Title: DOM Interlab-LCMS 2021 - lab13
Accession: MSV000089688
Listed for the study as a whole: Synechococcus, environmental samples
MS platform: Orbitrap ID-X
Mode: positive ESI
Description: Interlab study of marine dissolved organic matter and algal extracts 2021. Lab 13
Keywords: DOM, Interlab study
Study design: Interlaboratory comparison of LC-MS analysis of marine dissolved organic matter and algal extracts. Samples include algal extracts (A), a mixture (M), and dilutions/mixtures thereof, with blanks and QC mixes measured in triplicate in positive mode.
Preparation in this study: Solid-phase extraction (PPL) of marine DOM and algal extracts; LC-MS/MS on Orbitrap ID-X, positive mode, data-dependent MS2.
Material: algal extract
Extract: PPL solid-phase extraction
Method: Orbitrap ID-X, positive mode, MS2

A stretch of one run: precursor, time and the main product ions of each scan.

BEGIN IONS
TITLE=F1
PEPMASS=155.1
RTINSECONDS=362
55.1 20
67.1 14
73.0 35
73.1 48
81.2 21
83.1 13
91.0 27
93.2 11
95.1 21
95.2 14
109.2 18
111.2 25
114.1 54
114.2 39
132.1 9
155.2 34
155.3 10
155.3 100
END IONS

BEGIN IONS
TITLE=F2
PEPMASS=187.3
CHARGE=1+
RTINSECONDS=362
55.1 3
67.1 5
79.1 7
81.2 52
88.1 8
91.1 4
93.2 3
109.2 76
111.2 5
119.2 3
127.2 5
128.3 3
137.2 100
155.2 3
173.3 4
173.5 3
173.5 10
187.3 3
END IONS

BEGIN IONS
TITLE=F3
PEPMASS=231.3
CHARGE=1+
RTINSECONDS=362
106.1 19
107.2 16
149.2 14
153.2 17
168.2 31
171.3 12
173.5 14
173.5 10
190.2 14
199.2 51
201.2 24
214.3 100
216.3 56
231.3 80
231.3 21
231.4 10
231.4 19
231.4 18
END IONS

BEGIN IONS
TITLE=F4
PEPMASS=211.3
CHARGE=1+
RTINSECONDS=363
56.0 15
69.1 16
71.1 15
81.2 16
95.2 36
97.1 31
97.2 20
115.1 97
125.2 62
125.2 32
129.1 100
138.1 14
147.1 27
165.3 20
175.3 14
193.3 49
211.3 18
211.4 36
END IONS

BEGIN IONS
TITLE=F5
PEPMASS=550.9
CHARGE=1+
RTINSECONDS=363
77.1 10
95.1 29
96.1 4
118.1 8
121.2 11
145.2 21
147.2 100
148.2 4
165.2 7
173.5 17
189.3 12
191.3 30
235.3 10
311.0 4
455.7 4
497.8 25
498.8 17
550.9 5
END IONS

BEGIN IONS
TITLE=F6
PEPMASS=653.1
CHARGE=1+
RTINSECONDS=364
87.1 15
89.1 100
130.2 3
131.2 4
133.2 69
134.2 4
173.5 5
173.5 12
175.3 4
177.3 21
221.4 3
278.7 3
283.5 4
309.5 3
350.7 3
636.0 52
637.0 19
653.1 35
END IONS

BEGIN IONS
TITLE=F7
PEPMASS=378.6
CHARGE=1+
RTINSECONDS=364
90.3 7
138.2 7
140.1 5
146.2 6
173.5 12
173.5 15
173.9 5
174.2 23
192.3 97
193.3 8
216.9 5
232.3 54
232.6 6
250.3 84
337.4 12
378.6 100
378.6 17
378.6 7
END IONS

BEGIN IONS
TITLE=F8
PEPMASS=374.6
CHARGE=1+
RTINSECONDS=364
72.2 8
130.2 9
146.8 5
146.9 7
156.3 9
173.5 7
174.3 8
184.3 47
216.4 100
217.4 8
242.4 13
266.4 7
284.5 16
302.5 11
338.6 7
356.6 11
374.6 8
374.6 67
END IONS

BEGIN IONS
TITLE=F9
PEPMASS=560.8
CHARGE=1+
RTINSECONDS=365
79.6 7
141.4 7
157.1 7
161.3 8
165.3 14
173.5 42
173.5 10
211.3 6
225.3 20
267.4 36
268.4 7
299.4 100
300.4 17
318.4 6
320.1 6
525.7 20
526.7 8
540.1 7
END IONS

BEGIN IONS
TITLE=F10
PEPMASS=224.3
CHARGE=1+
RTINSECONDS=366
58.1 14
60.1 7
73.0 6
79.1 20
91.1 11
93.2 61
114.1 58
119.2 5
121.2 24
132.1 31
142.1 20
155.1 17
156.1 7
160.1 34
165.2 42
183.2 12
224.4 100
224.4 6
END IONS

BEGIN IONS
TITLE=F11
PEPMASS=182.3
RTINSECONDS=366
65.1 6
81.2 6
82.1 59
83.2 12
91.1 12
93.1 14
99.1 6
108.2 14
114.1 17
117.1 13
119.2 16
122.2 12
123.2 8
140.1 19
141.1 7
150.2 18
182.3 100
182.4 81
END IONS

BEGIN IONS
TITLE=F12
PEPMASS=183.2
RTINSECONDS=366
57.0 20
60.0 15
73.0 23
83.2 9
91.0 10
95.2 9
101.2 8
114.1 100
119.1 56
132.1 55
142.1 10
142.1 21
155.1 27
160.1 19
173.5 9
173.5 8
183.3 18
183.4 28
END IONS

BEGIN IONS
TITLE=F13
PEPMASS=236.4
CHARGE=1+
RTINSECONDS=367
110.1 6
136.2 17
138.2 4
154.1 3
170.1 3
173.1 5
173.5 3
173.5 3
190.3 3
195.3 12
204.3 10
208.2 3
214.1 3
218.4 6
236.4 4
236.4 100
236.4 3
236.4 5
END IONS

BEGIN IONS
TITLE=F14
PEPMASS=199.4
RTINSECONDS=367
56.0 18
73.0 3
74.2 18
91.0 3
93.2 6
97.1 10
100.2 3
108.1 3
111.2 2
115.1 34
129.1 2
136.1 15
138.1 3
139.2 7
154.1 3
159.1 12
181.3 17
199.4 100
END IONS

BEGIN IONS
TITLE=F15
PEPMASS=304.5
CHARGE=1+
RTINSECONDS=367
82.1 12
105.1 7
108.2 3
119.2 3
150.2 7
182.3 100
183.3 3
304.5 74
END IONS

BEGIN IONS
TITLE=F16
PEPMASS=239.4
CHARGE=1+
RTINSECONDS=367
89.1 2
122.2 4
165.3 100
173.5 4
173.5 2
221.4 90
239.3 5
239.4 2
239.4 7
239.4 38
END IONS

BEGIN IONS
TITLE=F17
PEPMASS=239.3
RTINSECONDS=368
89.1 2
122.2 3
165.3 100
173.5 2
221.4 98
239.3 10
239.4 8
239.4 44
END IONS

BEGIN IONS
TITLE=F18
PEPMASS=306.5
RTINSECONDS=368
82.1 11
83.2 5
105.1 7
106.1 3
119.2 2
137.2 5
150.2 5
151.2 3
171.3 3
173.5 5
182.3 42
183.3 54
184.3 53
185.3 2
265.4 2
288.5 4
306.5 100
306.5 10
END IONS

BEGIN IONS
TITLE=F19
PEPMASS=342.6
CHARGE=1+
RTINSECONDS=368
89.1 4
103.2 100
104.2 4
105.1 5
133.2 3
147.2 13
163.2 10
173.5 24
175.1 3
187.1 3
196.1 3
209.3 7
222.0 3
250.0 3
325.5 14
342.5 3
342.5 3
342.6 3
END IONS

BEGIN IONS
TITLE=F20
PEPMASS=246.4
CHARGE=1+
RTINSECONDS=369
95.2 21
115.1 9
121.2 6
123.2 6
125.2 30
147.3 4
154.3 9
165.3 14
173.5 12
175.3 4
177.1 9
183.3 11
186.3 16
193.3 34
195.2 8
211.3 100
246.4 10
246.4 23
END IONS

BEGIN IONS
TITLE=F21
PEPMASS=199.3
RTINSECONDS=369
55.1 8
56.0 12
74.2 45
83.2 10
93.2 9
97.1 7
97.2 14
100.2 13
109.2 6
111.2 9
115.1 28
136.1 9
139.2 17
158.3 6
159.1 7
163.2 7
181.3 14
199.4 100
END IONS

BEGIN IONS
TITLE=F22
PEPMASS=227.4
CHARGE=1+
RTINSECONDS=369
69.1 18
71.1 29
93.2 18
95.2 17
99.1 19
99.2 28
107.2 17
109.2 100
115.1 17
120.1 29
123.2 37
127.2 24
133.2 18
149.3 21
151.3 76
169.3 17
191.3 30
209.4 46
END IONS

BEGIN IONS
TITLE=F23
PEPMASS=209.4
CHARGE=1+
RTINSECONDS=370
56.0 18
81.2 20
95.2 23
97.1 20
97.2 20
107.2 9
109.2 41
115.1 79
121.2 13
125.2 38
129.1 92
138.1 9
147.1 26
165.3 19
170.3 9
183.3 10
193.3 24
193.4 100
END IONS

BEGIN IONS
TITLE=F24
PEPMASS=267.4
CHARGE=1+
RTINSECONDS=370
72.1 3
99.1 6
109.2 3
109.2 4
167.3 4
173.5 29
189.3 5
192.3 17
209.3 3
227.2 3
231.4 4
249.4 8
249.4 4
249.4 9
267.4 6
267.4 100
267.5 36
267.5 46
END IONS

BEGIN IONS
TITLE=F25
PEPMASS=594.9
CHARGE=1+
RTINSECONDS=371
77.1 9
95.1 31
117.2 3
118.1 9
121.2 11
145.2 23
147.2 100
148.2 3
165.2 7
173.5 12
189.3 12
191.3 29
235.3 11
367.5 4
499.8 4
541.8 25
542.8 13
594.9 10
END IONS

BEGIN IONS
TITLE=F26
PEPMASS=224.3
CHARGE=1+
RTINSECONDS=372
58.1 12
60.1 8
73.0 6
79.1 19
91.1 11
93.2 62
95.1 6
114.1 62
119.2 6
121.2 25
132.1 33
142.1 22
155.1 15
160.1 35
165.2 42
183.2 12
193.3 9
224.4 100
END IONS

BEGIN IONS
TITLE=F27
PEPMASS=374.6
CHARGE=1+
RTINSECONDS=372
64.0 2
88.2 43
100.2 9
112.2 6
114.2 5
130.2 8
138.2 9
156.3 33
172.3 5
173.5 14
174.3 92
175.3 6
266.8 3
284.5 6
302.5 10
338.6 5
356.6 13
374.6 100
END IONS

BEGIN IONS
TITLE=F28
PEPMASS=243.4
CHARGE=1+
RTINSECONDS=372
71.1 12
81.1 4
81.2 24
93.2 10
95.2 33
97.2 8
99.1 3
99.1 81
119.2 56
123.2 57
125.2 9
127.2 13
137.2 15
141.2 10
147.2 27
155.3 22
165.3 50
183.3 100
END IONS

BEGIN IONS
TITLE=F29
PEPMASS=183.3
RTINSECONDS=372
71.1 27
81.2 19
93.2 13
95.2 20
97.2 23
99.1 100
114.1 52
119.1 18
119.2 17
123.2 36
125.2 25
127.2 17
132.1 12
137.2 22
147.2 11
155.3 23
165.3 26
183.3 62
END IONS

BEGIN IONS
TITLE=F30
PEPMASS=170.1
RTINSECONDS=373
56.0 26
56.0 7
72.0 7
82.5 7
88.0 7
97.1 22
102.7 7
110.2 8
112.2 9
115.1 100
129.1 52
137.2 7
138.1 10
147.1 19
170.3 22
170.3 9
170.3 19
170.3 9
END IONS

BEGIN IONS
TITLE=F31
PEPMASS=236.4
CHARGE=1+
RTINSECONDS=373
93.1 5
94.2 2
106.2 5
110.1 2
120.2 4
138.2 2
173.1 1
176.3 16
186.3 2
190.3 2
195.3 5
204.3 72
218.3 2
218.4 5
218.4 3
236.4 4
236.4 100
236.4 5
END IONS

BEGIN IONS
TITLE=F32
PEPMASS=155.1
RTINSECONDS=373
55.1 13
67.1 8
69.1 5
69.1 5
70.6 5
71.1 8
73.0 30
73.1 50
83.2 8
91.0 26
95.2 8
97.2 10
99.1 7
114.1 31
114.2 6
114.2 28
155.3 10
155.3 100
END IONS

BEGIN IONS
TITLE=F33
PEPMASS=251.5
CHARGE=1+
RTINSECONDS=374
57.1 7
59.1 68
81.2 6
88.0 3
93.2 9
109.2 6
121.2 6
125.2 7
133.2 7
173.5 11
188.1 4
204.4 12
206.4 9
206.4 10
222.4 42
234.4 58
251.4 13
251.5 100
END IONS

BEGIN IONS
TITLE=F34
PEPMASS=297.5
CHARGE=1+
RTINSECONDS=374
95.1 1
106.2 2
123.9 1
125.2 14
125.8 1
173.5 2
173.5 2
180.3 1
217.8 1
251.5 13
256.5 3
271.0 1
279.5 2
279.5 2
297.4 1
297.5 1
297.5 1
297.5 100
END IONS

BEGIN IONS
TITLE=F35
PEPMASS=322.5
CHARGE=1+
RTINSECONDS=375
60.3 2
63.4 2
76.2 2
87.7 2
115.2 2
117.2 2
119.0 2
122.2 2
138.2 2
146.8 2
174.0 2
191.9 2
258.4 4
276.5 15
286.5 9
304.5 57
305.5 6
322.5 100
END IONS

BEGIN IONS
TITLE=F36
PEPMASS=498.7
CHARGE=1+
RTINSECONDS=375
111.2 3
163.3 4
173.5 20
181.3 9
187.9 2
191.3 10
192.3 3
209.3 3
210.1 2
227.4 25
228.4 3
283.4 100
284.4 15
301.5 83
302.5 14
318.9 2
498.8 2
END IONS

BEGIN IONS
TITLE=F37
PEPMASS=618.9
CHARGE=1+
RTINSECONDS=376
107.2 3
125.2 9
126.6 3
163.2 3
171.3 7
173.5 5
173.5 12
189.3 5
202.7 3
203.3 23
227.4 8
245.4 3
259.4 100
260.4 13
277.4 8
359.4 7
421.6 6
459.1 3
END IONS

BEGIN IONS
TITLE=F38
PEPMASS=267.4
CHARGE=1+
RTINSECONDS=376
58.1 18
59.1 58
69.9 18
71.7 18
85.2 39
95.2 22
107.7 18
113.1 16
117.2 21
124.2 16
133.3 16
134.0 18
152.0 17
173.5 100
184.4 45
188.5 17
214.9 18
250.4 22
END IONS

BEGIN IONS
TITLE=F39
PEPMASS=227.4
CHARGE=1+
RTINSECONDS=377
69.1 23
71.1 28
93.2 19
95.2 14
99.1 20
99.2 21
107.2 18
109.2 100
120.1 9
123.2 51
125.2 55
127.2 38
133.2 22
149.3 19
151.3 58
173.3 16
191.3 24
209.4 56
END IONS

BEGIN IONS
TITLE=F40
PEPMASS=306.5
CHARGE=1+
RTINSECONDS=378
64.0 1
104.8 1
109.5 1
135.0 1
137.2 9
152.2 1
164.2 2
171.3 4
173.5 4
190.3 2
204.9 1
265.1 1
265.4 3
270.5 14
288.5 31
289.5 1
306.5 4
306.5 100
END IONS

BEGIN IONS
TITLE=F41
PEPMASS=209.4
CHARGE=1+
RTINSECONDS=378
69.1 23
71.1 41
85.0 38
93.2 23
95.2 26
99.1 37
107.2 28
109.2 34
119.2 18
123.2 97
133.2 34
149.3 25
151.3 100
173.3 17
191.3 30
209.4 72
209.4 18
209.4 17
END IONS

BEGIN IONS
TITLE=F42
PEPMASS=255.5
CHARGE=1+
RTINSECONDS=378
81.2 4
95.2 11
99.2 2
115.2 100
123.2 15
141.2 10
173.5 3
237.4 4
255.5 43
END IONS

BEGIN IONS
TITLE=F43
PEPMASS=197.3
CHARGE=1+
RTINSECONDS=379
81.2 4
91.1 10
93.2 17
95.1 5
105.2 19
107.2 53
109.2 5
114.1 3
119.2 7
121.2 5
123.2 3
133.2 57
135.3 52
137.2 5
151.3 6
161.3 33
179.3 97
197.3 100
END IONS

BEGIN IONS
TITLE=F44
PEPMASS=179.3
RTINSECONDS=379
56.0 7
91.1 5
93.2 3
105.2 6
107.2 3
107.2 6
115.1 7
119.2 3
122.2 3
133.2 14
136.2 5
138.1 5
150.3 6
161.3 5
173.5 2
179.2 6
179.3 29
179.3 100
END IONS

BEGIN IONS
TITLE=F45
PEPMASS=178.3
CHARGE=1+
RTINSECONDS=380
55.1 5
58.0 14
67.1 3
70.1 4
81.1 3
84.1 4
95.2 4
98.2 5
98.2 6
112.1 3
117.1 58
121.2 3
124.2 5
140.1 34
140.2 100
163.3 2
173.5 4
173.5 5
END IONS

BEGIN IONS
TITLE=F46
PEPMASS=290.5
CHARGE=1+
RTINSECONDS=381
102.2 34
105.1 6
149.2 18
166.3 16
184.3 47
191.3 48
198.3 25
208.3 41
216.1 4
216.4 16
223.4 33
232.3 20
240.4 96
272.5 21
272.5 43
290.5 22
290.5 100
290.5 68
END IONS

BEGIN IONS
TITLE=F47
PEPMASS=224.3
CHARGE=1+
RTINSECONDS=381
58.1 14
60.1 10
73.0 5
79.1 18
91.1 12
93.2 64
95.1 5
114.1 62
119.2 5
121.2 27
132.1 31
142.1 20
155.1 15
156.1 5
160.1 28
165.2 38
183.2 16
224.4 100
END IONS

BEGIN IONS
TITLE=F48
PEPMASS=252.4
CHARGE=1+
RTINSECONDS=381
59.1 8
60.1 3
109.2 6
110.2 3
122.2 6
126.1 2
126.2 2
136.2 4
192.3 21
193.3 4
202.3 2
220.4 88
234.4 4
234.4 11
252.4 100
252.4 4
252.5 2
END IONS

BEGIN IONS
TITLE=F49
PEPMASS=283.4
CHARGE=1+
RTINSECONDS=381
72.1 34
89.2 13
95.2 8
99.1 8
103.1 7
145.2 15
163.2 8
163.3 26
173.5 8
181.3 10
190.3 14
195.3 10
209.3 28
238.3 100
265.4 11
283.4 67
283.5 15
283.5 7
END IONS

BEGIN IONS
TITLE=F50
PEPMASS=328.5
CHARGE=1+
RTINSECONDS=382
86.2 3
99.1 4
173.5 4
183.3 3
226.4 2
227.3 9
228.4 2
252.4 2
252.4 5
255.4 2
265.1 2
268.5 2
270.4 7
270.5 8
282.5 10
310.5 3
328.5 100
328.6 18
END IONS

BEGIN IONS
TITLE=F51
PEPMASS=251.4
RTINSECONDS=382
59.1 100
67.1 2
87.1 2
95.1 2
95.2 3
117.2 19
126.1 2
173.5 6
173.5 3
192.3 3
206.1 3
206.3 4
210.3 4
220.4 13
251.4 3
251.4 10
251.4 6
251.5 8
END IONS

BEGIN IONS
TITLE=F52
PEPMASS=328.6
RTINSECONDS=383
86.2 4
99.1 11
173.5 5
173.5 4
225.4 4
227.3 6
252.4 6
256.5 3
265.1 5
270.4 7
270.5 11
282.5 7
283.5 3
293.4 3
310.5 6
328.4 6
328.5 100
328.6 15
END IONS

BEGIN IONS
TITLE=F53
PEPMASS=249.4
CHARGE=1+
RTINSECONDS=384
85.0 3
149.2 3
162.3 7
176.3 4
190.3 95
204.3 100
208.3 2
232.3 13
249.4 10
249.4 2
END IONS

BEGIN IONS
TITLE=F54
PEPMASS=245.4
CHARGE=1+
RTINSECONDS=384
55.1 61
57.1 24
67.1 13
79.1 11
81.2 10
83.2 29
97.2 100
107.2 21
115.1 14
125.2 82
135.2 11
171.3 44
173.5 14
177.1 22
189.3 63
227.4 38
245.4 79
245.4 16
END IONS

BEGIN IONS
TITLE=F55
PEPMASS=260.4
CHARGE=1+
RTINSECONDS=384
56.1 7
95.2 6
109.2 7
119.2 12
133.2 18
151.3 7
154.3 33
161.3 8
173.5 10
179.3 12
183.3 10
186.3 100
188.0 3
189.3 27
260.4 29
260.4 59
260.5 98
END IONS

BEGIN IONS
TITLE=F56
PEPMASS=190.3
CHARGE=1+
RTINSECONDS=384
100.2 4
106.1 8
121.1 11
121.2 11
121.6 3
131.1 8
134.2 6
149.1 25
149.2 58
157.5 4
162.3 11
166.8 4
167.2 14
167.6 4
173.5 10
190.3 20
190.3 6
190.3 100
END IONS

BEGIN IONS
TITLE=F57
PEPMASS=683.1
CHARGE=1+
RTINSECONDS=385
95.1 31
117.2 7
118.1 11
121.2 9
133.2 4
145.2 20
147.2 100
148.2 5
165.2 8
173.5 32
189.3 11
191.3 34
211.4 4
235.3 16
469.8 4
630.0 19
631.0 11
683.1 19
END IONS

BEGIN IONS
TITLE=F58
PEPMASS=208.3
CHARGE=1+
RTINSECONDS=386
57.0 3
85.0 100
103.1 21
106.2 3
121.1 7
126.1 20
133.2 2
144.1 17
149.2 2
162.3 5
167.2 2
173.5 2
180.3 4
190.3 53
208.3 21
208.4 7
208.4 4
END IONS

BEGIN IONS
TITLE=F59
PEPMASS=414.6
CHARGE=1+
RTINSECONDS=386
173.5 7
257.4 25
274.2 2
285.4 20
303.4 29
304.4 6
314.4 2
351.5 4
352.5 37
353.5 6
362.5 3
369.5 19
370.6 4
370.6 3
379.5 7
380.5 6
397.6 21
414.6 100
END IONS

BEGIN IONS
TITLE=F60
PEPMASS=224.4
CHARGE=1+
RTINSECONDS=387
58.1 13
60.1 9
73.0 7
79.1 20
91.1 11
93.2 57
114.1 63
119.2 7
121.2 24
132.1 34
142.1 19
155.1 14
156.1 5
160.1 32
165.2 42
183.2 14
224.4 100
224.4 5
END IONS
